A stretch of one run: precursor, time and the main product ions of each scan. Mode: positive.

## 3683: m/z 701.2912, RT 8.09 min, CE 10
173.090;0.30
232.012;0.22
330.159;0.18
353.104;0.25
365.655;0.88
397.034;0.30
422.907;0.24
423.122;0.20
452.016;0.20
505.881;0.21
512.017;0.21
527.732;0.21
537.293;0.32
538.300;0.46
539.306;1.00
539.319;0.46
592.968;0.36
601.680;0.53
622.309;0.35
640.749;0.27
661.183;0.53
662.043;0.24
665.147;0.63
666.174;0.40
685.293;0.35
691.549;0.30
699.329;0.43
701.289;0.52

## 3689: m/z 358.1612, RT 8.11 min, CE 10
84.960;0.17
91.037;0.25
124.990;0.22
135.114;0.30
138.025;0.21
140.985;0.29
147.027;0.53
149.014;0.17
177.004;0.20
205.158;0.27
212.071;0.17
219.051;0.44
225.041;0.18
228.056;0.90
228.062;0.26
244.210;0.24
245.065;1.00
247.011;0.29
275.041;0.36
277.134;0.22
293.048;0.60
305.838;0.38
317.179;0.74
321.046;0.23
325.208;0.20
326.206;0.18
358.157;0.82
358.163;0.75

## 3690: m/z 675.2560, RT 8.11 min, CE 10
158.996;0.02
216.013;0.01
247.115;0.02
305.109;0.01
309.094;0.02
317.173;0.03
317.824;0.01
325.995;0.02
358.162;0.08
358.661;0.04
358.679;0.01
359.669;0.02
431.822;0.02
461.381;0.01
466.210;0.02
494.772;0.01
500.154;0.02
505.759;0.01
506.078;0.02
537.887;0.02
542.782;0.01
602.871;0.03
610.197;0.04
620.519;0.03
620.860;0.02
633.423;0.01
672.532;0.01
675.255;1.00

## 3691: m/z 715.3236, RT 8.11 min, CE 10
92.054;0.01
96.102;0.01
305.847;0.01
403.058;0.01
413.379;0.01
420.409;0.01
424.275;0.01
440.931;0.01
442.809;0.01
470.179;0.01
474.751;0.01
505.836;0.02
518.973;0.02
539.245;0.01
582.122;0.01
597.002;0.01
667.356;0.02
696.468;0.01
700.552;0.02
715.321;1.00

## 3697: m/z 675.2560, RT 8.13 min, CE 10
64.902;0.01
164.958;0.01
168.183;0.01
228.054;0.02
255.895;0.01
256.066;0.01
277.135;0.03
301.819;0.03
321.044;0.01
324.328;0.01
358.156;0.05
379.973;0.01
435.651;0.01
485.680;0.01
488.141;0.01
504.760;0.01
509.436;0.01
513.242;0.01
517.102;0.01
519.790;0.02
558.021;0.01
604.549;0.02
613.105;0.01
631.428;0.01
675.257;1.00

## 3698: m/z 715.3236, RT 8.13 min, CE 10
224.125;0.10
249.819;0.06
446.089;0.08
535.180;0.09
579.262;0.06
618.032;0.09
621.315;0.06
657.962;0.10
659.279;0.10
697.683;0.06
712.096;0.08
715.319;1.00

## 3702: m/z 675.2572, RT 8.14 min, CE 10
53.082;0.01
54.996;0.01
61.068;0.01
73.954;0.01
110.974;0.02
222.177;0.02
229.051;0.02
253.176;0.04
317.181;0.04
353.067;0.03
427.093;0.03
441.455;0.01
444.949;0.02
455.289;0.02
478.183;0.02
488.216;0.01
488.917;0.01
517.033;0.02
518.181;0.02
522.076;0.03
579.588;0.01
613.733;0.02
620.027;0.01
624.163;0.02
630.489;0.05
633.021;0.02
638.743;0.01
675.257;1.00

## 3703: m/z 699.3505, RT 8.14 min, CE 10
85.962;0.03
98.965;0.03
124.158;0.03
167.068;0.05
190.078;0.03
197.155;0.03
224.132;0.03
296.969;0.03
303.770;0.05
311.105;0.03
329.764;0.03
410.937;0.05
416.332;0.12
438.496;0.03
442.900;0.04
460.787;0.03
513.887;0.05
537.303;0.16
583.736;0.03
601.199;0.03
613.993;0.03
635.762;0.04
648.538;0.04
653.250;0.03
684.521;0.03
699.351;1.00

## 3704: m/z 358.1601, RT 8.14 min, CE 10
81.034;0.32
107.036;0.16
115.049;0.17
127.114;0.23
139.031;0.20
141.022;0.32
155.115;0.18
158.993;0.17
167.040;0.24
228.010;0.17
242.135;0.36
249.995;0.24
269.244;0.22
285.097;0.38
304.040;0.23
306.136;0.16
317.172;0.17
329.335;0.18
338.803;0.17
339.309;0.17
358.161;1.00

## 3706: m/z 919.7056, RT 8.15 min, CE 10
74.040;0.03
79.112;0.03
120.969;0.03
127.005;0.03
148.882;0.03
240.195;0.03
324.070;0.04
343.669;0.03
358.878;0.03
394.854;0.04
408.892;0.06
422.131;0.03
461.125;0.03
478.449;0.03
532.971;0.03
537.937;0.03
549.616;0.03
591.965;0.06
624.270;0.04
671.273;0.05
702.520;0.03
737.500;0.03
758.226;0.03
774.926;0.07
798.501;0.07
895.638;0.03
904.736;0.05
919.702;1.00

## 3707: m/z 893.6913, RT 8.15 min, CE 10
72.094;0.05
74.014;0.04
109.918;0.05
245.787;0.10
344.301;0.04
421.211;0.04
483.289;0.13
566.756;0.05
576.493;0.06
618.488;0.09
627.949;0.05
695.653;0.04
713.294;0.07
736.710;0.05
759.232;0.09
759.799;0.04
849.071;0.05
864.192;0.05
893.694;1.00

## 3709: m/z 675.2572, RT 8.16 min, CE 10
86.075;0.05
158.061;0.03
273.812;0.03
295.859;0.03
305.318;0.03
332.745;0.03
358.662;0.07
455.289;0.04
501.596;0.05
515.550;0.03
518.307;0.03
581.639;0.03
586.855;0.06
639.040;0.04
643.822;0.08
654.580;0.03
675.253;1.00
675.265;0.79

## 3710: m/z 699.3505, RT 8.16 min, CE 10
70.963;0.10
154.085;0.09
222.793;0.09
250.746;0.10
303.952;0.10
318.299;0.10
376.815;0.10
392.847;0.10
403.333;0.10
493.372;0.10
606.753;0.26
617.117;0.16
621.990;0.19
684.857;0.10
686.207;0.13
699.349;1.00

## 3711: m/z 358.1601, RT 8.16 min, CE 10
73.054;0.31
75.011;0.50
113.058;0.37
125.009;0.29
142.085;0.31
162.847;0.33
195.082;0.29
202.190;0.29
210.217;0.31
231.052;0.96
254.113;0.60
261.850;0.60
277.094;0.44
282.689;0.46
294.234;0.33
294.254;0.31
316.695;0.33
358.164;1.00

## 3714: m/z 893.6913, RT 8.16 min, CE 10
91.863;0.03
119.019;0.03
217.127;0.07
249.759;0.03
297.763;0.03
457.479;0.03
457.510;0.03
468.137;0.03
540.109;0.03
577.412;0.03
597.620;0.05
631.967;0.06
636.189;0.03
639.738;0.07
659.663;0.04
690.670;0.03
842.854;0.10
890.903;0.03
893.692;1.00

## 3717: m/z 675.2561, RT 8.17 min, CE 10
118.969;0.02
134.031;0.02
137.034;0.02
146.010;0.02
162.888;0.02
175.112;0.03
223.753;0.03
277.245;0.05
312.752;0.03
341.082;0.02
364.164;0.03
387.724;0.03
432.040;0.04
447.895;0.04
457.031;0.02
468.818;0.04
478.198;0.02
478.772;0.05
481.875;0.02
521.835;0.02
539.829;0.02
546.144;0.04
583.439;0.02
619.694;0.04
623.232;0.02
658.085;0.04
673.036;0.02
675.255;1.00

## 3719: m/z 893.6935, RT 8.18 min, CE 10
78.905;0.02
179.052;0.02
197.102;0.05
201.138;0.02
228.208;0.02
255.990;0.05
301.194;0.03
334.274;0.02
364.116;0.02
379.288;0.02
419.341;0.06
421.764;0.02
473.324;0.03
479.333;0.05
494.387;0.07
495.312;0.02
525.116;0.05
572.418;0.05
635.211;0.06
656.314;0.04
687.962;0.03
798.284;0.04
808.636;0.03
848.611;0.03
872.550;0.02
880.535;0.02
890.489;0.04
893.691;1.00

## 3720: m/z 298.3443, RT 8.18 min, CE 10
84.088;0.21
101.905;0.21
149.134;0.18
155.905;0.67
158.963;0.20
171.853;0.39
176.067;0.20
188.226;0.34
215.228;0.33
216.859;0.57
217.859;0.26
218.866;0.20
237.185;0.26
240.881;0.62
245.256;0.18
249.988;0.53
261.167;0.34
283.815;0.28
298.342;1.00

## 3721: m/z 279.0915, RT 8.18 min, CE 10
58.063;0.11
73.089;0.11
79.973;0.11
91.052;0.16
171.862;0.13
172.860;0.15
173.049;0.23
199.858;0.24
201.041;0.79
201.051;0.43
212.889;0.23
241.890;0.12
279.090;1.00

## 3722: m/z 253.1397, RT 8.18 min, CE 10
54.920;0.50
114.874;0.44
135.885;0.50
171.863;0.72
193.906;1.00
218.847;0.84
232.027;0.47
235.827;0.47
244.035;0.47
253.139;0.56

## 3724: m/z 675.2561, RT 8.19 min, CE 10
60.918;0.04
65.005;0.04
100.913;0.03
109.065;0.04
235.254;0.04
286.901;0.03
291.685;0.03
399.249;0.03
484.674;0.08
523.738;0.04
575.722;0.04
675.259;1.00

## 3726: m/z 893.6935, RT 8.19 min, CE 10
67.017;0.06
97.936;0.06
120.036;0.06
138.136;0.07
178.098;0.06
255.247;0.06
367.213;0.15
378.025;0.06
403.330;0.07
447.200;0.42
488.079;0.06
515.779;0.12
529.666;0.12
548.250;0.06
605.373;0.06
605.569;0.06
624.942;0.06
742.024;0.06
742.637;0.06
744.234;0.06
772.234;0.07
809.475;0.07
862.619;0.06
876.791;0.22
893.681;0.82
893.701;1.00

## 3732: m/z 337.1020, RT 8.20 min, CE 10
64.922;0.04
66.881;0.04
78.052;0.06
108.876;0.04
150.834;0.04
182.006;0.04
183.931;0.04
201.123;0.05
205.052;0.07
231.165;0.04
236.869;0.05
259.961;0.04
272.018;0.05
337.101;1.00

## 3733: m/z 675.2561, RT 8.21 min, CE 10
57.933;0.04
110.995;0.04
218.104;0.14
242.023;0.05
277.718;0.08
298.749;0.04
337.101;0.05
365.095;0.12
451.431;0.04
470.167;0.08
479.336;0.06
484.005;0.09
490.712;0.06
521.692;0.04
567.760;0.08
609.517;0.04
616.839;0.04
639.285;0.04
646.831;0.04
649.165;0.04
657.299;0.08
659.796;0.09
675.258;1.00

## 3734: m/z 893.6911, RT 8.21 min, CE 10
70.031;0.06
84.056;0.06
107.971;0.07
137.076;0.16
183.065;0.06
281.707;0.27
339.710;0.05
344.745;0.05
364.134;0.06
372.765;0.06
417.193;0.05
507.959;0.07
538.302;0.26
550.080;0.06
556.410;0.06
597.534;0.08
633.761;0.06
661.222;0.06
666.831;0.21
677.558;0.07
703.055;0.06
811.529;0.11
827.470;0.06
865.294;0.07
889.087;0.06
893.680;0.44
893.699;1.00

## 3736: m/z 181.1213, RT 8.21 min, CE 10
53.158;0.72
67.499;0.67
74.203;0.77
78.801;0.72
98.793;0.67
98.959;1.00
115.159;0.72
135.116;0.86
135.946;0.77

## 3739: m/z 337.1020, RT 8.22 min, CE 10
51.058;0.02
63.069;0.02
81.116;0.02
117.966;0.02
138.943;0.02
173.076;0.45
190.113;0.02
193.170;0.02
201.043;0.07
212.112;0.02
219.784;0.02
251.096;0.05
261.074;0.02
277.215;0.04
331.069;0.04
337.101;1.00

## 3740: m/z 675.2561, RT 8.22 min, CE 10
59.908;0.08
87.040;0.07
328.212;0.09
402.316;0.07
462.783;0.08
462.814;0.07
584.423;0.09
596.674;0.07
596.967;0.08
636.239;0.07
675.249;1.00
675.263;0.35

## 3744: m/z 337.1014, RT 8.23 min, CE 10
69.016;0.03
69.025;0.03
70.017;0.03
86.908;0.06
112.109;0.03
124.997;0.05
128.060;0.04
132.083;0.03
137.044;0.05
160.867;0.02
164.792;0.03
164.823;1.00
164.875;0.04
171.100;0.03
185.063;0.03
200.816;0.05
209.806;0.03
247.051;0.03
261.323;0.03
265.707;0.07
278.074;0.05
290.689;0.03
295.098;0.03
295.237;0.02
299.673;0.04
300.007;0.11
304.341;0.03
337.099;0.64

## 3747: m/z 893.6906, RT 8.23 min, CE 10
69.950;0.07
69.961;0.07
109.997;0.07
169.131;0.08
175.926;0.07
181.972;0.15
193.963;0.07
242.914;0.12
374.658;0.07
374.859;0.07
382.931;0.10
383.166;0.12
444.343;0.07
490.205;0.07
544.435;0.08
580.453;0.14
602.662;0.14
622.302;0.09
640.814;0.07
647.565;0.08
673.093;0.11
689.767;0.10
702.556;0.15
713.009;0.10
747.833;0.31
760.006;0.08
792.535;0.23
893.691;1.00

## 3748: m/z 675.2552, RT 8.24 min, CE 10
59.888;0.38
130.929;0.49
350.689;0.41
357.007;0.38
414.177;0.36
449.863;1.00
488.168;0.67
503.478;0.38
577.135;0.38
591.577;0.41
616.374;0.38
619.072;0.54
636.920;0.67
648.438;0.41
675.265;0.77

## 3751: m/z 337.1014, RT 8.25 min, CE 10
70.971;0.05
99.079;0.07
147.994;0.08
167.034;0.09
188.227;0.05
252.961;0.06
290.160;0.05
297.179;0.25
320.158;0.06
337.103;1.00

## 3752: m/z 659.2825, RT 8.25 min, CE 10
124.157;0.02
133.152;0.02
162.080;0.02
208.767;0.02
208.955;0.02
265.729;0.03
354.160;0.03
384.678;0.02
402.772;0.11
405.931;0.02
413.176;0.07
414.176;0.13
427.340;0.02
474.055;0.04
487.792;0.03
507.740;0.02
620.820;0.02
654.264;0.03
659.281;1.00

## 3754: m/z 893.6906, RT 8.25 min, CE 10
77.074;0.02
88.894;0.02
428.208;0.02
434.665;0.03
551.273;0.03
595.286;0.02
644.303;0.02
724.148;0.02
724.325;0.03
806.158;0.08
835.526;0.02
847.519;0.04
889.956;0.02
893.690;1.00

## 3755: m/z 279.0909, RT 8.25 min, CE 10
122.104;0.16
151.057;0.12
153.987;0.41
167.994;0.24
172.042;0.12
173.057;0.17
201.042;0.37
202.050;0.40
252.215;0.10
261.090;0.29
268.846;0.11
279.090;1.00

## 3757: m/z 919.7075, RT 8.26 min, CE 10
98.040;0.50
135.138;0.18
188.188;0.17
208.806;0.14
251.868;0.18
265.971;0.15
315.793;0.14
356.293;0.15
359.943;0.16
395.335;0.16
409.803;0.16
525.583;0.14
527.029;0.19
531.220;0.16
536.784;0.15
589.396;0.23
599.395;0.31
706.804;0.18
714.010;0.19
721.633;0.22
836.100;0.14
880.936;0.20
881.833;0.20
887.718;0.15
892.179;0.23
893.691;0.19
894.698;0.19
919.702;1.00

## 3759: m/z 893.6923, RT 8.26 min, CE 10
119.013;0.07
316.837;0.07
331.690;0.07
360.708;0.07
373.150;0.17
411.360;0.11
418.502;0.07
468.506;0.13
574.197;0.16
614.654;0.11
655.439;0.20
656.615;0.11
682.771;0.11
684.036;0.07
695.128;0.07
697.257;0.12
699.443;0.09
723.606;0.09
724.947;0.10
725.984;0.10
744.675;0.08
804.918;0.11
829.217;0.07
830.949;0.14
831.088;0.13
875.922;0.09
886.167;0.10
893.682;1.00

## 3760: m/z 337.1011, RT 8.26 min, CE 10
160.898;0.28
176.149;0.09
225.105;1.00
255.208;0.18
275.894;0.09
323.229;0.30
337.104;0.54

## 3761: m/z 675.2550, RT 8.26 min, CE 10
201.765;0.17
276.128;0.19
298.155;0.12
326.346;0.12
336.058;0.11
381.038;0.12
417.805;0.12
429.210;0.13
515.136;0.13
535.271;0.11
572.234;0.18
577.112;0.12
593.111;0.13
609.619;0.12
666.484;0.22
671.089;0.12
675.251;1.00

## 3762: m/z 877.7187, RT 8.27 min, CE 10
69.025;0.07
103.020;1.00
120.107;0.07
138.002;0.07
403.690;0.07
479.380;0.11
517.053;0.08
578.845;0.07
597.481;0.14
644.882;0.07
748.611;0.16
766.487;0.15
767.365;0.08
770.912;0.07
792.195;0.09
831.643;0.07
866.800;0.10
877.713;0.87

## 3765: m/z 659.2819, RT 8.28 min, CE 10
130.097;0.06
251.088;0.07
272.765;0.11
278.838;0.06
319.257;0.06
354.150;0.26
377.663;0.20
394.256;0.12
403.955;0.19
413.172;0.07
413.193;0.07
413.821;0.11
416.718;0.05
427.776;0.10
588.169;0.05
595.890;0.10
599.266;0.11
633.970;0.05
654.284;0.06
659.280;1.00

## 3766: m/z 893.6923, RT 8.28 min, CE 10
65.961;0.04
96.941;0.04
307.244;0.03
403.704;0.50
512.711;0.04
515.007;0.04
527.135;0.04
527.516;0.03
688.316;0.06
725.378;0.04
768.964;0.04
791.173;0.04
815.487;0.08
874.692;0.03
893.689;1.00

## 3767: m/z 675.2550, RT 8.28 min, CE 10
55.986;0.03
57.990;0.03
68.968;0.03
79.963;0.03
202.793;0.04
234.049;0.03
238.091;0.03
254.716;0.03
258.859;0.03
371.197;0.03
414.181;0.04
415.178;0.06
528.137;0.03
584.436;0.03
603.424;0.03
615.106;0.04
617.259;0.05
650.015;0.03
659.442;0.05
670.385;0.03
675.256;1.00

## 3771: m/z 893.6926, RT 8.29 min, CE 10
91.048;0.07
101.970;0.07
207.074;0.06
268.762;0.07
334.339;0.05
335.995;0.06
368.734;0.06
380.787;0.05
396.478;0.06
493.917;0.09
499.342;0.05
504.598;0.07
511.741;0.05
615.059;0.07
674.194;0.05
691.957;0.07
767.304;0.08
776.083;0.05
781.496;0.06
801.374;0.07
817.647;0.06
877.710;0.05
877.833;0.08
881.746;0.10
887.419;0.07
889.475;0.12
890.373;0.05
893.689;1.00

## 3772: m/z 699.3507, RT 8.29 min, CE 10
74.041;0.02
163.869;0.04
209.053;0.05
233.992;0.03
238.942;0.03
343.766;0.07
404.770;0.03
408.004;0.03
418.099;0.02
438.748;0.03
503.687;0.07
533.188;0.08
537.296;0.16
538.307;0.03
541.309;0.05
564.695;0.03
589.014;0.04
611.233;0.04
655.421;0.04
666.391;0.02
670.639;0.04
674.505;0.03
679.041;0.02
683.738;0.03
692.601;0.02
694.855;0.11
695.117;0.05
699.352;1.00

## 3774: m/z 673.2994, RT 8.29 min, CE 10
52.061;0.02
111.939;0.06
185.935;0.11
233.829;0.02
269.090;0.05
388.407;0.05
413.176;0.10
415.913;0.09
421.122;0.05
443.871;0.03
507.998;0.03
518.530;0.08
607.857;0.08
635.638;0.02
649.741;0.03
658.988;0.07
663.608;0.06
663.667;0.03
664.873;0.03
673.299;1.00

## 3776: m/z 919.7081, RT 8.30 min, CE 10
243.223;0.03
260.726;0.04
320.271;0.06
397.749;0.06
410.006;0.03
417.001;0.04
427.180;0.06
427.342;0.04
530.251;0.03
540.505;0.09
583.224;0.05
629.259;0.04
664.391;0.08
669.847;0.05
677.114;0.11
677.582;0.07
692.095;0.07
773.408;0.06
777.246;0.07
804.033;0.04
840.660;0.04
848.644;0.04
862.276;0.05
871.815;0.04
872.396;0.04
889.959;0.09
902.210;0.04
919.703;1.00

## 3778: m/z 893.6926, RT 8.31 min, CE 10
280.145;0.05
373.188;0.04
512.330;0.07
567.517;0.03
567.717;0.03
573.768;0.03
707.080;0.03
752.720;0.03
787.620;0.03
817.366;0.04
823.708;0.08
848.740;0.07
855.387;0.03
863.472;0.03
893.697;1.00

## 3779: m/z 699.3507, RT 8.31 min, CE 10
68.033;0.05
68.080;0.05
77.036;0.05
142.928;0.05
189.211;0.08
225.043;0.05
241.258;0.05
269.028;0.05
318.311;0.09
358.732;0.06
524.438;0.06
526.575;0.05
526.603;0.06
532.613;0.05
538.292;0.15
538.305;0.18
539.301;0.15
542.615;0.09
544.944;0.05
557.458;0.05
568.357;0.05
570.083;0.05
619.421;0.06
628.492;0.05
656.387;0.11
679.180;0.06
682.110;0.10
699.346;1.00

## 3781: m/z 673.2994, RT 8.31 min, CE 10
121.106;0.08
160.209;0.05
173.842;0.05
173.859;0.05
269.085;0.08
311.111;0.12
414.181;0.07
427.188;0.05
430.261;0.08
479.381;0.10
493.816;0.12
522.294;0.05
538.302;0.07
546.808;0.05
570.526;0.06
572.984;0.10
578.648;0.06
613.275;0.10
616.361;0.09
629.200;0.06
630.198;0.05
631.004;0.06
657.360;0.11
673.293;1.00

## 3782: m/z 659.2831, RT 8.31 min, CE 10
80.066;0.04
94.912;0.05
110.967;0.05
166.987;0.05
202.857;0.04
269.102;0.09
278.148;0.14
413.176;0.29
498.353;0.05
559.108;0.04
621.336;0.07
657.250;0.05
659.280;1.00

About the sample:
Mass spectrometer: Waters SYNAPT G2-S
